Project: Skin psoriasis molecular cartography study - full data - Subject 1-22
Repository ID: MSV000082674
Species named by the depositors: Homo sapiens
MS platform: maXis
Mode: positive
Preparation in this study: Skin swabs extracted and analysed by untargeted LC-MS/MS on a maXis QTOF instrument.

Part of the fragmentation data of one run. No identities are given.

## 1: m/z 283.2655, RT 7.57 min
85.099/0.59
107.085/0.63
109.100/0.56
111.083/1.00
139.104/0.59
139.151/0.64
149.133/0.65
162.972/0.81
163.156/0.56
200.166/0.59
237.221/0.64
249.222/0.57
263.235/0.57
265.256/0.62

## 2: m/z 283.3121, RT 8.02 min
85.116/0.70
97.118/0.34
107.102/0.33
111.136/0.36
121.121/0.48
123.138/0.49
135.142/0.34
149.158/0.36
167.172/0.45
213.220/0.43
227.240/0.39
247.285/1.00
265.299/0.91
283.310/0.31

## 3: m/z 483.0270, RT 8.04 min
89.090/0.61
97.134/0.24
133.133/1.00
177.172/0.48
199.192/0.52
221.216/0.37
232.209/0.31
265.255/0.19
311.359/0.21
362.352/0.33
373.339/0.31
438.974/0.19
480.456/0.20
483.024/0.25

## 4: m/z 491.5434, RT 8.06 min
124.123/0.39
133.132/0.36
162.200/0.35
232.219/0.37
233.211/0.33
322.345/0.55
362.342/0.33
362.869/0.36
373.343/0.34
480.465/0.65
481.434/0.48
483.029/0.34
485.505/1.00
486.001/0.37

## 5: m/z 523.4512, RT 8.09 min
169.038/0.02
177.144/0.02
211.131/0.02
248.190/0.02
283.775/0.02
313.780/0.02
480.836/0.02
485.450/0.03
487.457/0.02
498.428/0.03
518.198/0.02
521.432/0.23
521.493/0.02
523.451/1.00

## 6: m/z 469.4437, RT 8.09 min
85.117/0.80
133.109/0.57
144.111/0.46
232.161/0.40
243.190/0.44
253.283/0.42
340.259/0.39
351.262/0.70
366.336/0.41
425.413/0.43
458.383/0.42
461.025/0.46
463.405/1.00
469.450/0.45

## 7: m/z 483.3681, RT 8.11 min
107.048/0.11
124.034/0.11
125.096/0.19
151.112/0.10
171.122/0.11
189.111/0.44
212.139/0.12
221.136/0.11
239.179/0.11
314.283/0.13
430.200/0.11
463.369/0.11
467.378/0.12
483.366/1.00

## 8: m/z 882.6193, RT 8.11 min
162.912/0.15
287.139/0.15
307.201/0.17
381.296/0.56
383.318/0.19
408.275/0.15
521.215/0.18
521.338/0.36
522.338/0.21
523.364/0.95
524.361/0.41
585.222/0.15
878.668/0.19
882.619/1.00

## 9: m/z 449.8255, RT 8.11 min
90.979/0.38
93.073/0.36
127.150/0.46
149.136/0.38
191.182/0.33
232.130/0.34
254.041/0.39
278.228/0.37
323.219/0.31
381.300/1.00
405.356/0.30
437.248/0.31
439.319/0.37
447.317/0.42

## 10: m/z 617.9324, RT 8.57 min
117.089/0.57
133.085/0.40
197.137/0.29
427.355/0.27
449.333/0.29
480.814/0.27
583.894/0.28
606.938/0.36
607.441/0.54
609.415/0.55
609.915/0.44
615.447/0.54
615.959/0.39
617.933/1.00

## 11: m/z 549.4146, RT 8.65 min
139.109/0.56
144.074/1.00
161.130/0.64
177.018/0.75
178.980/0.59
253.135/0.59
292.229/0.56
406.254/0.61
414.764/0.64
415.755/0.56
417.234/0.68
527.302/0.58
530.419/0.75
541.433/0.67

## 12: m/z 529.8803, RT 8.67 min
97.103/0.28
133.086/0.56
144.075/0.32
164.104/0.36
177.112/0.62
188.115/0.29
197.229/0.31
232.127/0.28
314.250/0.33
333.193/0.46
395.730/0.30
519.389/1.00
520.373/0.46
521.367/0.39

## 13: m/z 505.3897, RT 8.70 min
119.087/0.32
127.150/0.35
133.082/0.36
155.180/0.35
177.109/0.46
188.106/0.34
232.127/0.33
243.152/0.36
253.129/0.35
276.157/0.34
358.267/0.31
373.226/0.31
473.250/0.32
499.351/1.00

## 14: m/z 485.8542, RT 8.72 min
89.058/0.56
135.115/0.27
175.114/0.34
193.126/0.27
195.142/0.31
210.122/0.33
211.131/1.00
216.153/0.30
323.952/0.27
351.705/0.34
426.808/0.28
451.780/0.30
462.286/0.37
483.279/0.27

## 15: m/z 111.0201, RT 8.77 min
110.016/0.48
110.072/1.00
111.023/0.35
111.091/0.39

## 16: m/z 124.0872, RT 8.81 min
76.917/0.12
124.087/1.00

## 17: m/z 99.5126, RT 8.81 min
98.005/1.00
99.516/0.66

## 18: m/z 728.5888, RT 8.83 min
89.063/0.17
117.089/0.31
133.085/0.30
134.088/0.17
139.121/0.17
166.084/0.18
171.138/0.38
177.111/0.28
285.816/0.15
337.283/0.17
711.564/0.33
712.567/0.23
726.579/0.40
728.586/1.00

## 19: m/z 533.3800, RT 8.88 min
135.080/0.07
178.117/0.06
214.144/0.06
247.168/0.07
249.112/0.08
268.832/0.07
284.098/0.06
369.358/0.06
395.146/0.06
491.244/0.06
515.316/0.07
530.412/0.07
531.350/0.10
533.381/1.00

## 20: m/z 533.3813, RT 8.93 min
91.051/0.03
107.968/0.03
143.105/0.03
151.111/0.03
154.100/0.03
181.083/0.03
223.135/0.03
249.091/0.03
261.153/0.03
314.265/0.03
317.193/0.03
477.407/0.03
510.315/0.03
533.381/1.00

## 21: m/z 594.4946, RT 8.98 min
155.178/0.04
156.894/0.05
171.140/0.14
227.199/0.27
261.104/0.05
264.158/0.07
301.696/0.05
397.441/0.05
407.367/0.05
409.337/0.06
576.497/0.05
592.490/1.00
592.913/0.08
594.495/0.37

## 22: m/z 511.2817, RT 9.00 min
95.085/0.15
109.100/0.13
123.114/0.12
124.856/0.17
142.938/1.00
144.930/0.13
245.224/0.17
283.267/0.13
299.290/0.15
376.899/0.13
419.273/0.12
496.510/0.12
509.331/0.13
511.283/0.29

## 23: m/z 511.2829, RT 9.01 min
142.898/0.08
142.939/1.00
144.934/0.06
160.950/0.18
177.092/0.06
203.223/0.06
210.108/0.07
257.745/0.08
258.176/0.07
420.039/0.07
478.732/0.08
488.314/0.06
507.816/0.06
511.288/0.09

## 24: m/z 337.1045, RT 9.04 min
123.083/0.18
210.088/0.07
213.037/0.12
218.865/0.13
251.046/0.12
299.067/0.16
318.877/0.09
334.001/0.07
335.178/0.10
337.103/1.00

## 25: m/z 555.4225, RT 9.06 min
89.059/0.18
113.126/0.14
142.939/0.43
239.097/0.17
246.141/0.15
257.258/0.16
369.341/0.14
411.367/0.17
502.442/0.17
512.282/0.19
535.467/0.16
538.478/0.20
539.000/0.15
555.424/1.00

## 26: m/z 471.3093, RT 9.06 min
125.058/0.18
189.164/0.15
201.090/0.15
251.100/0.16
306.898/0.20
334.209/0.15
348.199/0.13
406.257/0.17
437.359/0.14
455.365/0.40
457.381/0.17
469.246/0.14
469.379/0.23
471.311/1.00

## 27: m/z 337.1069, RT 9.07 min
87.879/0.24
219.914/0.20
259.152/0.03
259.242/0.06
279.164/0.20
304.878/0.20
306.275/0.15
321.171/0.16
321.335/0.30
328.848/0.14
335.176/0.19
337.104/1.00

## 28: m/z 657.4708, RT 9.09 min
95.088/0.30
109.065/0.29
151.075/0.35
155.087/0.28
163.151/0.35
190.907/0.35
199.168/0.28
224.876/0.30
239.084/0.28
421.242/0.29
469.371/0.32
547.060/0.28
572.423/0.32
657.475/1.00

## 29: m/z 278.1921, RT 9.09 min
141.072/0.42
149.068/0.27
165.127/0.44
191.080/0.73
192.087/0.40
193.194/0.29
203.094/0.30
207.099/0.33
218.101/0.45
233.138/0.44
234.182/0.43
238.875/0.43
243.888/0.29
278.193/1.00

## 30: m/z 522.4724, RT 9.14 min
85.102/0.21
99.078/0.21
99.121/0.22
101.095/0.30
113.130/0.19
124.038/0.23
127.151/0.20
141.166/0.24
170.797/0.20
184.890/0.22
209.109/0.21
255.269/0.58
462.718/0.20
505.440/1.00
